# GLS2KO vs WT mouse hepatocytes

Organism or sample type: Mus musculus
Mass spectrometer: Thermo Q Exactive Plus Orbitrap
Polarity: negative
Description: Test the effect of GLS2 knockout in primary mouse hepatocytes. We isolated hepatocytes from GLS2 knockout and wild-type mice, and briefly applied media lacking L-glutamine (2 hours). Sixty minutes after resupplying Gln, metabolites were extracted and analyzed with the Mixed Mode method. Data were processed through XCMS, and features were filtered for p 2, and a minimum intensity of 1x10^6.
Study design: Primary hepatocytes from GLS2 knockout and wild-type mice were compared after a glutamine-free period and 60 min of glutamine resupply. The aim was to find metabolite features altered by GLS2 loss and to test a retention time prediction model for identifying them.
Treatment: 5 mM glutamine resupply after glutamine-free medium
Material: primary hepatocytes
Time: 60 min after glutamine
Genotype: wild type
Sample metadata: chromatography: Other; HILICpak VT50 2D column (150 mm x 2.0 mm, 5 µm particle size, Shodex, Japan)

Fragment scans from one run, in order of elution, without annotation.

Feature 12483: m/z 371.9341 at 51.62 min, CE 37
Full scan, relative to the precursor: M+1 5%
126.9054 -> 999

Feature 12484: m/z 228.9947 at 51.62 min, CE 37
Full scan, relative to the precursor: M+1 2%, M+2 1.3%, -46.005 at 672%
71.0753 -> 999 | 89.0576 -> 218 | 116.9364 -> 239

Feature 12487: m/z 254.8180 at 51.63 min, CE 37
71.9880 -> 21 | 126.9054 -> 999 | 254.8184 -> 133

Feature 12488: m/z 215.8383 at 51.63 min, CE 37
50.6310 -> 28 | 78.6061 -> 26 | 108.4444 -> 27 | 122.1773 -> 28 | 126.9054 -> 512 | 146.0943 -> 29 | 215.8384 -> 999

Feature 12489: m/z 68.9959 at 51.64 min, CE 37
53.3365 -> 241 | 68.9959 -> 999

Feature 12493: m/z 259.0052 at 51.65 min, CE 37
68.9961 -> 999 | 73.9744 -> 938 | 75.0089 -> 973 | 82.0558 -> 898

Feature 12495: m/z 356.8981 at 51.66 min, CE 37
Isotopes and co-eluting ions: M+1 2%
126.9053 -> 999

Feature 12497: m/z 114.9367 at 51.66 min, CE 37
55.6347 -> 123 | 70.4644 -> 135 | 114.9366 -> 999

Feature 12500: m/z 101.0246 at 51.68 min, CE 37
84.9514 -> 999

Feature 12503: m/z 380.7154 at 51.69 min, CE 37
126.9054 -> 999 | 380.7158 -> 130

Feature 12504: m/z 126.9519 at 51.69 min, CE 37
126.9054 -> 999 | 127.0493 -> 6

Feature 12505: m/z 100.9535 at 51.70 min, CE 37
84.9514 -> 999

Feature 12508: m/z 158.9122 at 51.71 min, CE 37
72.3758 -> 210 | 73.2165 -> 127 | 112.3946 -> 121 | 158.9125 -> 999

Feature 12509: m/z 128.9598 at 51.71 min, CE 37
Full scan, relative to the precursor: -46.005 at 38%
51.9538 -> 999 | 71.1477 -> 976

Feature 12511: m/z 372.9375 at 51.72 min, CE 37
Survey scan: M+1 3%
71.0174 -> 66 | 126.9053 -> 999

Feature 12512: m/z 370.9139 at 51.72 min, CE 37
85.7638 -> 25 | 87.7810 -> 27 | 118.5431 -> 27 | 126.9054 -> 999 | 213.4088 -> 28 | 256.8863 -> 26

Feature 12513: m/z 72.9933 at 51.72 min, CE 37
72.9932 -> 999

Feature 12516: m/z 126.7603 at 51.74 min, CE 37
126.9053 -> 999

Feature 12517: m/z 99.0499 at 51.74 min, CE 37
82.9544 -> 999

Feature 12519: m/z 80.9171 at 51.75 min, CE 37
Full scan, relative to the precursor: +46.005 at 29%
72.4155 -> 34 | 78.8425 -> 14 | 80.9170 -> 999

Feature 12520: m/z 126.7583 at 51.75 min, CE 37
126.9053 -> 999 | 127.0516 -> 6

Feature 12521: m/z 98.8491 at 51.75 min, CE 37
82.9545 -> 999

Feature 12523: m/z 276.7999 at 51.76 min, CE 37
126.9054 -> 999 | 276.8001 -> 830

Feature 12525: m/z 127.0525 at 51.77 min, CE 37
126.9054 -> 999

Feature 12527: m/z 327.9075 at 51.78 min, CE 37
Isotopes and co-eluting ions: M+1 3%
126.9054 -> 999

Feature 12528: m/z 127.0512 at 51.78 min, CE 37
126.9054 -> 999

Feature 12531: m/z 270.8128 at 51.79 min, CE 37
126.9054 -> 999

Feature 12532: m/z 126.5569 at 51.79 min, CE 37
126.9054 -> 999 | 127.0495 -> 8

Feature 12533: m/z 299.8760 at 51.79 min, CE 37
50.7276 -> 47 | 53.7512 -> 55 | 54.7369 -> 53 | 67.3136 -> 51 | 72.5188 -> 58 | 98.9497 -> 261 | 100.0353 -> 54 | 103.3400 -> 52 | 103.3659 -> 62 | 116.4711 -> 64 | 126.9053 -> 999 | 164.4906 -> 55

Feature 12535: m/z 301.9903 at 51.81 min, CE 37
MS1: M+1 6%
102.0564 -> 34 | 126.9054 -> 999
